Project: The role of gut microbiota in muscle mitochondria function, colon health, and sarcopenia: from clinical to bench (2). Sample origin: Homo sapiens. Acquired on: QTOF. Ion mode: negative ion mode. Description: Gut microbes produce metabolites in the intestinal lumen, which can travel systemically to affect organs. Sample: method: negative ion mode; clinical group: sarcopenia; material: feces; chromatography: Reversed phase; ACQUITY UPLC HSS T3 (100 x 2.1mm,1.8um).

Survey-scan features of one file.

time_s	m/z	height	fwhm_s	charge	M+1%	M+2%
291	443.256	3.4e4	3	1	18	24
291	470.275	2.8e4	3	1	20	3
291	815.566	1.8e4	2	1	42	9
291	61.989	8.5e3	5	-	-	-
291	568.120	4.2e3	3	1	25	83
293	197.808	9.1e3	27	-	-	-
294	221.843	3.7e3	10	-	-	-
296	338.118	1.7e4	3	1	14	4
296	521.347	2.8e3	3	1	31	-
296	255.150	2.7e3	3	1	23	-
297	367.176	2.4e3	3	1	20	-
297	483.258	1.9e3	3	1	23	-
297	253.050	2.2e4	3	1	12	2
298	352.058	5.1e5	4	1	13	3
298	415.052	2.0e4	4	1	11	4
298	215.009	1.2e4	4	1	9	-
298	214.001	4.9e3	4	-	-	-
298	466.049	4.4e3	4	1	17	-
298	450.024	2.9e3	4	1	15	-
298	147.002	1.9e3	5	-	-	-
298	536.322	2.1e4	3	1	24	3
298	320.084	8.5e3	3	1	12	-
298	512.898	5.9e3	4	1	16	102
302	407.280	3.8e4	3	1	18	2
302	443.256	6.9e3	3	1	19	27
302	470.275	2.2e3	3	1	21	-
302	195.811	7.9e3	16	-	-	-
304	257.819	4.7e3	15	-	-	-
304	350.081	2.9e3	3	-	-	-
305	255.822	4.7e3	15	-	-	-
306	219.845	5.7e3	14	1	8	-
306	199.805	5.1e3	15	-	-	-
307	469.280	1.5e4	3	1	24	4
307	532.275	4.2e3	3	1	28	-
307	487.236	1.2e4	3	1	21	5
309	305.081	2.8e4	3	1	7	3
309	79.958	3.5e3	281	-	-	-
309	376.103	2.6e4	3	1	15	2
309	349.084	3.5e3	3	-	-	-
310	313.108	2.3e4	3	1	15	2
310	481.243	2.9e3	3	1	23	-
310	427.100	1.9e3	3	1	24	-
310	217.003	3.0e3	36	-	-	-
311	171.103	1.9e3	41	-	-	-
313	405.264	9.0e3	3	1	22	-
314	512.938	6.6e3	4	1	15	89
314	92.051	5.7e3	4	1	8	-
314	437.074	4.6e3	4	1	15	-
314	288.976	1.9e3	3	-	-	-
315	352.098	7.0e5	4	1	14	3
315	200.002	3.5e4	4	1	6	3
315	415.092	1.6e4	3	1	14	4
315	357.101	9.4e3	3	1	16	5
315	727.182	5.9e3	3	1	32	12
315	136.041	2.6e3	4	-	-	-
316	445.190	2.1e3	4	1	22	-
316	470.275	3.9e4	3	1	17	3
316	61.989	2.3e4	4	-	-	-
317	407.281	2.2e5	4	1	18	2
317	815.567	1.1e5	2	1	44	8
317	443.257	9.8e4	3	1	18	23
317	261.015	7.4e3	3	1	8	-
317	568.120	4.9e3	4	1	24	93
317	492.257	2.5e3	3	1	23	-
317	532.144	2.3e3	4	1	28	66
318	464.301	4.9e3	3	1	23	-
319	127.077	2.4e4	3	1	6	-
319	199.805	4.6e3	28	-	-	-
319	197.808	9.5e3	28	-	-	-
321	534.306	5.6e3	3	1	24	-
322	160.842	4.6e3	28	-	-	-
323	173.118	6.2e3	13	1	11	-
324	195.811	8.2e3	28	-	-	-
326	162.839	4.2e3	28	-	-	-
327	219.845	6.7e3	25	-	-	-
327	515.267	2.2e4	3	1	20	6
329	379.212	1.9e3	3	1	21	-
330	405.264	7.1e4	3	1	18	-
330	441.241	1.7e4	3	1	19	24
330	465.285	1.1e4	3	1	23	6
330	811.534	8.3e3	2	1	42	12
330	468.259	3.0e3	3	1	23	12
331	368.091	2.6e3	4	1	19	-
332	350.081	1.7e4	4	1	13	-
332	225.982	5.2e3	4	1	10	-
333	521.322	2.5e3	3	1	37	-
335	221.843	4.1e3	25	-	-	-
336	255.822	5.0e3	25	-	-	-
336	209.949	3.5e3	11	-	-	-
337	257.819	5.3e3	25	-	-	-
337	219.978	2.2e3	25	-	-	-
338	369.173	3.1e3	4	1	21	-
338	413.199	2.2e3	4	1	26	-
339	345.228	4.8e3	3	1	19	-
339	170.997	2.9e3	4	-	-	-
341	485.220	9.8e3	3	1	22	-
341	217.003	3.2e3	25	-	-	-
342	487.236	1.5e4	4	1	20	5
343	465.238	2.8e3	2	-	-	-
344	568.120	5.1e3	6	-	-	-
